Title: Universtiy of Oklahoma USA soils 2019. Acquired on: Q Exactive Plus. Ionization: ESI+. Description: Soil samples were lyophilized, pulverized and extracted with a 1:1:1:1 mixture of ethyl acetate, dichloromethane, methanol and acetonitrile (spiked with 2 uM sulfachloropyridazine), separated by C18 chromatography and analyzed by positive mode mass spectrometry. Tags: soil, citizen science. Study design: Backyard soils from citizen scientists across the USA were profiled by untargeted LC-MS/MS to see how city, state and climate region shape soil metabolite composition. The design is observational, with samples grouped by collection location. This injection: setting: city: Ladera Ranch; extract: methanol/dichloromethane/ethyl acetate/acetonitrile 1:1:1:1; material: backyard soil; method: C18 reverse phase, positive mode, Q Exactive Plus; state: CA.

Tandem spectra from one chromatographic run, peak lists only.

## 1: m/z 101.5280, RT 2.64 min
mz <- c(56.9655, 70.0131, 79.0183, 88.0235)
ab <- c(100, 19, 58, 16)

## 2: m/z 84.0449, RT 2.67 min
mz <- c(56.0502, 60.9584, 72.0283, 84.0448)
ab <- c(22, 3, 2, 100)

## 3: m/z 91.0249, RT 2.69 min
mz <- c(56.9655, 79.0184, 88.0237)
ab <- c(100, 16, 10)

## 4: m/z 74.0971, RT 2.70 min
mz <- c(56.0502, 57.0342, 57.0706, 74.0969)
ab <- c(18, 7, 2, 100)

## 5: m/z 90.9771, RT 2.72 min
mz <- c(56.9655, 79.0182, 88.0236)
ab <- c(100, 16, 10)

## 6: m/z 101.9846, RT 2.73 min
mz <- c(56.9655, 70.0131, 79.0184, 88.0235)
ab <- c(100, 15, 54, 25)

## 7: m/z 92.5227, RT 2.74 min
mz <- c(60.9583, 81.0150, 90.0199)
ab <- c(100, 18, 6)

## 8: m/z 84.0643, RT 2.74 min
mz <- c(55.0549, 56.0502, 60.9585, 72.0284)
ab <- c(5, 100, 4, 6)

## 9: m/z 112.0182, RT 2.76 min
mz <- c(56.9655, 61.0403, 68.0082, 70.9424, 77.0133, 86.0184, 89.0023, 98.0076)
ab <- c(28, 10, 19, 10, 57, 26, 100, 58)

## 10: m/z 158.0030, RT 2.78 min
mz <- c(78.9975, 97.0079, 106.9921, 125.0025, 130.0079, 148.0184)
ab <- c(23, 65, 58, 100, 5, 5)

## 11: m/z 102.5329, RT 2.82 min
mz <- c(56.9655, 70.0131, 79.0183, 88.0235)
ab <- c(100, 9, 42, 24)

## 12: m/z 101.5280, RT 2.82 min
mz <- c(56.9655, 70.0131, 79.0183, 88.0235)
ab <- c(100, 19, 57, 16)

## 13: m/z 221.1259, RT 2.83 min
mz <- c(90.9770, 108.0684, 156.9741, 174.9848, 179.9901, 185.0821, 186.0899, 194.1151, 198.0008, 221.1264)
ab <- c(32, 7, 13, 100, 7, 9, 17, 8, 36, 15)

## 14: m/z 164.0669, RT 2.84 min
mz <- c(56.9654, 80.9457, 82.0141, 84.9602, 100.0246, 116.9663, 117.9662, 118.0351, 121.0154, 123.0403, 130.0206, 139.9819, 140.9817, 141.0248, 164.0701)
ab <- c(14, 5, 12, 9, 100, 10, 12, 25, 24, 9, 24, 5, 30, 57, 9)

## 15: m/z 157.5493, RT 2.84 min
mz <- c(56.9655, 74.9381, 78.9975, 97.0079, 97.9916, 106.9921, 115.9642, 125.0026, 130.0079, 148.0183)
ab <- c(39, 4, 22, 66, 6, 60, 8, 100, 5, 6)

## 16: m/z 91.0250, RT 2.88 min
mz <- c(56.9655, 70.0132, 79.0183, 88.0235)
ab <- c(100, 5, 13, 5)

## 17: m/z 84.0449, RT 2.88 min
mz <- c(56.0502, 60.9584, 84.0448)
ab <- c(21, 2, 100)

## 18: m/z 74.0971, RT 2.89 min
mz <- c(56.0502, 57.0342, 57.0707, 74.0970)
ab <- c(17, 6, 1, 100)

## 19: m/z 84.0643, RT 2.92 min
mz <- c(56.0502, 60.9583, 67.0548)
ab <- c(100, 8, 7)

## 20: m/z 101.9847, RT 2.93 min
mz <- c(56.9655, 70.0131, 79.0183, 88.0235)
ab <- c(100, 13, 57, 27)

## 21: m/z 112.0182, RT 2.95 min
mz <- c(56.9654, 61.0403, 68.0081, 70.9424, 77.0134, 86.0184, 88.0047, 89.0023, 97.0099, 98.0076)
ab <- c(45, 23, 32, 13, 84, 28, 6, 100, 5, 68)

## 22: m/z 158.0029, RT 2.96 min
mz <- c(56.9655, 78.9975, 97.0079, 106.9922, 125.0026, 130.0080, 148.0184)
ab <- c(5, 22, 64, 60, 100, 6, 6)

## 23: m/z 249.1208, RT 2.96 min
mz <- c(56.9655, 58.9613, 84.9601, 105.0335, 146.0721, 174.9849, 184.9529, 184.9695, 189.1001, 191.9417, 192.9109, 197.0136, 200.9471, 202.9620, 220.9464, 226.0459, 229.0367, 238.9568, 249.1208)
ab <- c(7, 1, 13, 3, 3, 2, 3, 10, 9, 6, 1, 1, 3, 7, 2, 4, 1, 7, 100)

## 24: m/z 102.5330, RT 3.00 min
mz <- c(56.9655, 70.0131, 79.0183, 88.0235)
ab <- c(100, 12, 44, 21)

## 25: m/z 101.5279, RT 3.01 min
mz <- c(56.9654, 70.0131, 79.0183, 88.0235)
ab <- c(100, 20, 58, 17)

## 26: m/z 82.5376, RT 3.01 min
mz <- c(55.0550, 56.0502, 56.9655, 62.0244, 71.0296, 80.0348)
ab <- c(49, 6, 52, 5, 100, 23)

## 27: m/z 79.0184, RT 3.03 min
mz <- c(56.9655, 61.0113, 63.9984, 67.5104, 71.8969, 79.0217)
ab <- c(100, 4, 25, 8, 5, 46)

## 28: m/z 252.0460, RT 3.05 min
mz <- c(84.9602, 203.9343, 212.9390, 217.9314, 226.9363, 227.0344, 228.9140, 229.0306, 231.0092, 232.9884, 249.0198, 252.0460)
ab <- c(13, 7, 5, 10, 7, 70, 4, 74, 100, 13, 5, 23)

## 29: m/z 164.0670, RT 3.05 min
mz <- c(56.9655, 80.9455, 81.9454, 82.0141, 84.9600, 93.0370, 100.0247, 105.0700, 112.0099, 116.9662, 117.9664, 118.0349, 121.0155, 123.0403, 130.0206, 132.0620, 139.9819, 140.0294, 140.9818, 141.0249, 164.0698)
ab <- c(15, 4, 7, 16, 4, 7, 100, 8, 7, 7, 12, 24, 64, 8, 59, 7, 7, 7, 20, 46, 9)

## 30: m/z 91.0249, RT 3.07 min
mz <- c(56.9655, 58.5051, 67.5105, 76.5157, 79.0184)
ab <- c(100, 5, 13, 9, 17)

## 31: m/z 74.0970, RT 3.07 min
mz <- c(56.0502, 57.0342, 57.0705, 74.0969)
ab <- c(17, 7, 1, 100)

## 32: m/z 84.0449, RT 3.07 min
mz <- c(56.0502, 60.9583, 84.0448)
ab <- c(23, 1, 100)

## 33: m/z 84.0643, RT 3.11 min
mz <- c(56.0502)
ab <- c(100)

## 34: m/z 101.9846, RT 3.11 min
mz <- c(56.9655, 70.0131, 79.0184, 88.0235)
ab <- c(100, 17, 60, 25)

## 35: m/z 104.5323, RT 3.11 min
mz <- c(58.0659, 60.0815, 60.9584, 72.0096, 81.0148, 90.0200, 97.0079)
ab <- c(10, 6, 100, 8, 37, 23, 10)

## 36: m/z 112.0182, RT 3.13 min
mz <- c(56.9656, 61.0402, 68.0080, 70.0658, 70.9424, 77.0134, 86.0184, 89.0024, 98.0077)
ab <- c(41, 14, 26, 4, 5, 60, 18, 100, 42)

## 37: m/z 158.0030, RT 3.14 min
mz <- c(78.9976, 97.0079, 106.9922, 125.0026, 130.0079, 148.0183)
ab <- c(24, 66, 59, 100, 6, 7)

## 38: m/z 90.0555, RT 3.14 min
mz <- c(56.9655, 72.0813, 79.0185)
ab <- c(100, 41, 8)

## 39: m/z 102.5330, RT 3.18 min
mz <- c(56.9655, 70.0132, 79.0184, 88.0236)
ab <- c(100, 10, 43, 22)

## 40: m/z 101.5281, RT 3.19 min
mz <- c(56.9655, 70.0131, 79.0183, 88.0235)
ab <- c(100, 20, 57, 16)

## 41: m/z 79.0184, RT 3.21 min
mz <- c(56.9655, 58.5054, 61.0113, 63.9983, 67.5102, 71.8952, 73.0809, 76.5159, 79.0218)
ab <- c(100, 5, 10, 43, 6, 7, 6, 8, 75)

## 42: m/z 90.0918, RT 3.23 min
mz <- c(56.9655, 72.0812, 79.0183, 88.0233, 90.0916)
ab <- c(100, 51, 12, 7, 25)

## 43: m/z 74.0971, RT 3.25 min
mz <- c(56.0502, 57.0342, 57.0706, 74.0969)
ab <- c(17, 5, 1, 100)

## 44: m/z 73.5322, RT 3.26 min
mz <- c(53.3118, 55.0550, 56.0501, 56.0583, 57.0342, 57.0705, 70.4779)
ab <- c(4, 6, 100, 28, 40, 5, 22)

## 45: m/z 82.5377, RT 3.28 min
mz <- c(55.0550, 56.0502, 56.9655, 71.0297, 80.0350)
ab <- c(100, 6, 32, 49, 5)

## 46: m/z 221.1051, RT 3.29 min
mz <- c(56.9655, 90.9770, 156.9741, 174.9848, 175.0270, 179.9901, 198.0009)
ab <- c(8, 31, 12, 100, 10, 7, 47)

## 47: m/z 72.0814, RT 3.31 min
mz <- c(55.0549, 57.0580, 72.0813)
ab <- c(53, 17, 100)

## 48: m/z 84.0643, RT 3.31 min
mz <- c(56.0502, 57.0706)
ab <- c(100, 42)

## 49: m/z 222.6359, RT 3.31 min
mz <- c(72.0813, 158.9697, 174.9848, 176.9804, 181.9857, 194.9911, 199.9964, 211.1274, 212.0953)
ab <- c(44, 7, 4, 100, 7, 14, 77, 4, 5)

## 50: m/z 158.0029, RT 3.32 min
mz <- c(56.9655, 78.9975, 97.0079, 106.9921, 120.0236, 125.0025, 130.0078, 148.0184)
ab <- c(5, 24, 67, 63, 4, 100, 9, 9)

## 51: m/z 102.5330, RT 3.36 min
mz <- c(56.9655, 70.0132, 79.0184, 88.0235)
ab <- c(100, 11, 43, 22)
